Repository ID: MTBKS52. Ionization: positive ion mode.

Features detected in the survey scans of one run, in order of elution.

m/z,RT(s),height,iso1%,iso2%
1066.483,1022,4.2e1,-,-
956.539,1022,4.1e1,-,-
561.478,1022,3.3e1,-,-
625.597,1022,3.2e1,-,-
535.453,1022,2.9e1,-,-
1163.427,1022,2.1e1,-,-
559.449,1022,2.0e1,-,-
1021.572,1022,1.5e1,-,-
614.506,1022,5.9e1,-,-
603.519,1022,5.6e1,-,-
718.662,1022,4.8e1,-,-
512.486,1022,4.3e1,-,-
689.621,1022,4.1e1,-,-
928.480,1022,3.4e1,-,-
821.482,1022,3.2e1,-,-
1067.503,1022,2.9e1,-,-
215.122,1022,2.3e1,-,-
927.423,1022,2.2e1,-,-
149.933,1022,1.6e1,-,-
673.596,1023,4.6e1,-,-
129.994,1023,2.9e1,-,-
887.375,1023,2.8e1,-,-
509.436,1023,2.3e1,-,-
584.458,1023,1.9e1,-,-
915.386,1023,5.5e1,-,-
661.594,1023,5.4e1,-,-
540.511,1023,5.4e1,-,-
670.582,1023,5.3e1,-,-
575.488,1023,4.8e1,-,-
682.600,1023,4.7e1,-,-
643.544,1023,4.1e1,-,-
533.455,1023,3.2e1,-,-
712.640,1023,2.9e1,-,-
733.682,1023,2.6e1,-,-
393.271,1023,2.2e1,-,-
686.608,1024,5.6e1,-,-
601.501,1024,4.9e1,-,-
556.539,1024,4.1e1,-,-
699.620,1024,3.9e1,-,-
657.567,1024,3.9e1,-,-
711.606,1024,3.1e1,-,-
827.352,1024,2.7e1,-,-
528.516,1024,2.5e1,-,-
484.454,1024,2.4e1,-,-
548.482,1024,5.6e1,-,-
565.506,1024,5.4e1,-,-
589.504,1024,4.7e1,-,-
724.641,1024,4.3e1,-,-
583.556,1024,3.9e1,-,-
537.482,1024,3.7e1,-,-
584.561,1024,3.7e1,-,-
525.488,1024,3.3e1,-,-
570.565,1024,3.3e1,-,-
542.525,1024,3.0e1,-,-
540.519,1025,5.1e1,-,-
563.492,1025,4.6e1,-,-
601.486,1025,4.2e1,-,-
368.372,1025,2.3e1,-,-
186.146,1025,2.1e1,-,-
802.741,1025,2.0e1,-,-
481.425,1025,1.3e1,-,-
595.555,1025,5.9e1,-,-
619.555,1025,5.6e1,-,-
673.584,1025,5.1e1,-,-
273.159,1025,4.9e1,-,-
738.659,1025,3.6e1,-,-
523.463,1025,3.5e1,-,-
502.393,1025,1.0e1,-,-
577.515,1026,5.2e1,-,-
689.607,1026,4.6e1,-,-
510.471,1026,4.1e1,-,-
724.628,1026,3.6e1,-,-
229.135,1026,3.0e1,-,-
735.676,1026,2.9e1,-,-
792.524,1026,2.8e1,-,-
567.525,1026,6.0e1,-,-
645.567,1026,5.4e1,-,-
747.470,1026,5.4e1,-,-
603.529,1026,5.0e1,-,-
720.652,1026,4.9e1,-,-
613.496,1026,4.8e1,-,-
713.628,1026,1.8e1,-,-
742.441,1027,5.1e1,-,-
694.456,1027,4.8e1,-,-
669.570,1027,4.7e1,-,-
586.490,1027,3.8e1,-,-
627.534,1027,3.7e1,-,-
750.687,1027,3.3e1,-,-
695.449,1027,3.0e1,-,-
535.467,1027,2.8e1,-,-
480.423,1027,2.2e1,-,-
633.572,1027,6.2e1,-,-
520.452,1027,4.1e1,-,-
558.462,1027,3.3e1,-,-
614.523,1028,6.1e1,-,-
642.554,1028,5.7e1,-,-
540.511,1028,5.5e1,-,-
522.470,1028,4.9e1,-,-
273.163,1028,4.8e1,-,-
611.585,1028,4.7e1,-,-
